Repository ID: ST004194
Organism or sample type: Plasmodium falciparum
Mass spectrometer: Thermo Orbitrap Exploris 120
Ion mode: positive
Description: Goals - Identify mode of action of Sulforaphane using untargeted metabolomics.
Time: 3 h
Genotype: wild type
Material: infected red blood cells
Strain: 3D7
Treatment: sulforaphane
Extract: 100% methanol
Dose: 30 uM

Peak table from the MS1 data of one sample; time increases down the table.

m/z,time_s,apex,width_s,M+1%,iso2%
283.967,723,3.0e5,5,-,-
704.503,723,2.4e5,5,-,-
89.071,724,1.5e6,57,-,-
159.076,724,1.4e6,11,-,-
428.276,724,3.0e5,35,-,-
248.088,724,2.9e5,14,-,-
446.323,724,2.9e5,32,-,-
229.182,724,2.8e5,6,-,-
252.131,725,9.3e5,13,-,-
340.246,725,7.0e5,57,-,-
318.202,725,6.3e5,11,-,-
389.255,725,4.1e5,65,-,-
213.095,725,3.5e5,10,-,-
453.323,726,8.9e5,52,-,-
389.132,726,7.8e5,14,-,-
227.168,726,4.1e5,52,-,-
88.039,726,3.3e5,9,-,-
340.271,727,4.4e5,21,59,-
215.175,727,3.8e5,52,-,-
118.061,727,3.3e5,11,-,-
438.842,727,3.5e5,7,-,-
679.550,727,3.4e5,12,-,-
192.032,727,3.1e5,9,-,-
390.042,727,2.5e5,14,-,-
340.277,728,3.1e5,36,-,-
229.182,728,2.8e5,30,-,-
469.050,728,2.5e5,12,-,-
270.083,729,8.4e5,16,-,-
460.825,729,4.2e5,7,-,-
752.792,729,2.7e5,9,-,-
199.181,730,4.0e5,254,-,-
228.173,730,3.7e5,54,-,-
283.019,730,2.9e5,18,-,-
447.068,731,2.5e6,11,16,-
508.003,731,1.7e6,14,13,-
338.902,731,4.1e5,10,-,-
350.049,731,3.0e5,10,-,-
144.982,732,1.9e6,81,-,-
556.838,732,4.1e5,13,-,-
436.879,732,4.0e5,9,-,-
654.815,732,3.1e5,7,-,-
136.062,732,2.9e5,24,-,-
240.925,733,8.1e5,14,-,-
458.861,733,7.9e5,12,-,-
104.107,733,6.6e5,42,-,-
348.140,733,2.6e5,13,-,-
227.183,734,3.6e5,31,-,-
529.985,734,3.3e5,15,-,-
480.843,735,8.4e5,10,-,-
360.884,735,7.9e5,13,-,-
262.140,735,6.6e5,11,-,-
372.545,735,5.3e5,14,-,-
676.797,735,3.4e5,8,-,-
679.550,735,2.9e5,16,-,-
774.774,735,2.8e5,7,-,-
684.383,735,2.5e5,10,-,-
578.820,736,5.1e5,8,-,-
698.779,736,3.6e5,6,-,-
818.737,736,2.6e5,8,-,-
840.720,737,3.5e5,4,-,-
796.756,737,2.6e5,10,-,-
382.866,737,1.9e6,9,-,-
600.802,737,9.5e5,8,-,-
502.825,737,7.5e5,8,-,-
720.761,737,3.5e5,5,-,-
395.215,738,2.3e6,13,21,-
142.948,738,2.0e6,10,-,-
622.784,738,6.9e5,7,-,-
742.743,738,4.3e5,5,-,-
524.806,738,4.1e5,6,-,-
644.766,738,3.0e5,5,-,-
399.145,739,2.4e6,6,-,-
744.083,739,1.7e6,14,-,-
128.953,739,1.4e6,4,-,-
464.836,739,8.3e5,23,-,-
284.172,739,3.1e5,11,-,-
306.871,740,8.4e5,7,-,-
404.848,740,6.9e5,7,-,-
621.384,740,6.0e5,14,33,-
426.830,740,3.9e5,6,-,-
284.889,741,8.8e5,9,-,-
186.912,742,1.4e6,20,-,-
130.159,742,5.4e5,78,-,-
328.853,742,4.5e5,6,-,-
448.812,742,2.8e5,6,-,-
164.930,743,1.3e6,17,-,-
77.944,743,1.2e6,90,-,-
78.056,743,4.7e5,9,-,-
745.087,743,4.2e5,14,-,-
635.399,743,4.0e5,89,-,-
636.403,743,2.7e5,13,-,-
204.922,743,2.6e5,16,-,-
227.170,743,2.6e5,5,-,-
166.089,744,2.1e6,5,8,-
464.335,744,1.6e6,27,21,-
72.081,744,1.6e6,73,-,-
226.905,744,1.3e6,16,-,-
266.897,744,9.7e5,13,-,-
332.869,744,4.2e5,17,-,-
460.841,744,3.7e5,12,-,-
690.806,745,2.6e5,11,-,-
475.827,746,6.4e5,42,-,-
584.089,746,4.4e5,12,-,-
405.010,746,3.5e5,11,-,-
482.823,746,3.4e5,15,-,-
360.256,747,4.3e5,26,-,-
589.045,748,5.7e5,13,-,-
611.026,748,3.4e5,11,-,-
158.165,748,3.4e5,37,-,-
279.686,752,1.8e6,22,31,-
208.938,755,6.0e5,9,-,-
364.065,756,2.9e5,15,-,-
410.234,758,6.5e5,81,-,-
283.019,758,3.5e5,12,-,-
374.156,759,1.1e6,12,23,-
305.001,760,3.1e5,14,-,-
347.229,760,3.0e5,16,-,-
404.734,762,8.1e5,66,-,-
78.056,762,3.9e5,80,-,-
307.083,764,3.1e5,12,-,-
613.160,767,8.9e5,15,26,-
380.901,767,7.6e5,34,-,-
424.250,767,2.9e5,59,-,-
402.883,768,2.3e6,33,6,-
592.829,768,8.4e5,35,-,-
275.914,768,3.9e5,31,-,-
475.308,768,3.1e5,32,-,-
415.224,769,2.5e6,55,-,-
373.734,769,1.2e6,62,-,-
716.830,769,8.5e5,34,-,-
468.206,769,5.7e5,37,-,-
723.476,769,4.4e5,42,-,-
475.348,769,3.6e5,67,-,-
252.928,770,1.4e6,35,-,-
884.795,770,6.3e5,36,-,-
738.812,770,6.3e5,29,-,-
698.794,770,5.9e5,36,-,-
426.716,770,5.9e5,38,27,-
778.831,770,2.9e5,32,-,-
720.775,770,2.9e5,36,-,-
844.776,770,2.7e5,18,-,-
261.131,770,2.6e5,52,-,-
424.865,771,2.3e6,32,-,-
296.918,771,1.1e6,35,-,-
508.847,771,1.0e6,31,-,-
632.848,771,1.0e6,35,-,-
464.883,771,1.0e6,35,-,-
654.830,771,9.9e5,32,-,-
906.776,771,5.5e5,45,-,-
658.775,771,4.7e5,41,-,-
420.867,771,2.5e5,38,-,-
676.812,772,7.9e5,37,15,-
614.811,772,6.4e5,33,-,-
694.849,772,5.2e5,30,-,-
129.957,772,4.4e5,29,-,-
398.885,772,3.0e5,30,-,-
113.107,773,8.7e5,68,-,-
530.829,773,8.2e5,35,-,-
636.793,773,4.9e5,44,-,-
416.227,773,2.7e5,45,-,-
804.758,773,2.6e5,36,-,-
895.785,773,2.5e5,41,-,-
404.233,774,1.9e6,67,-,-
526.883,774,1.2e6,36,-,-
548.865,774,1.1e6,29,-,-
800.812,774,7.1e5,36,-,-
822.794,774,5.9e5,32,-,-
314.903,774,5.7e5,30,-,-
212.033,774,5.3e5,26,-,-
423.247,775,1.3e6,65,-,-
358.893,775,9.4e5,32,-,-
968.778,775,4.4e5,49,-,-
610.866,775,4.2e5,29,-,-
332.057,775,3.8e5,33,-,-
486.839,776,1.6e6,34,-,-
486.865,776,1.5e6,35,-,-
208.939,776,1.5e6,35,-,-
426.215,776,1.4e6,42,-,-
552.811,776,1.2e6,41,-,-
592.804,776,3.9e5,42,-,-
782.776,776,3.1e5,33,-,-
811.803,776,3.0e5,24,-,-
479.197,776,3.0e5,23,-,-
341.885,776,3.0e5,24,-,-
570.847,777,1.2e6,35,-,-
484.277,777,9.3e5,16,25,-
113.107,777,9.2e5,99,-,-
415.725,778,1.2e6,46,-,-
760.794,778,2.9e5,34,-,-
990.759,778,2.7e5,46,-,-
937.777,779,2.7e5,53,-,-
853.794,780,3.1e5,44,-,-
477.332,781,1.8e6,75,12,-
72.081,782,1.3e6,26,-,-
81.045,783,9.6e5,74,-,-
363.245,783,3.1e5,17,-,-
217.104,784,2.6e5,60,-,-
203.053,785,4.1e5,15,-,-
769.812,787,2.7e5,35,-,-
74.096,792,1.8e6,19,-,-
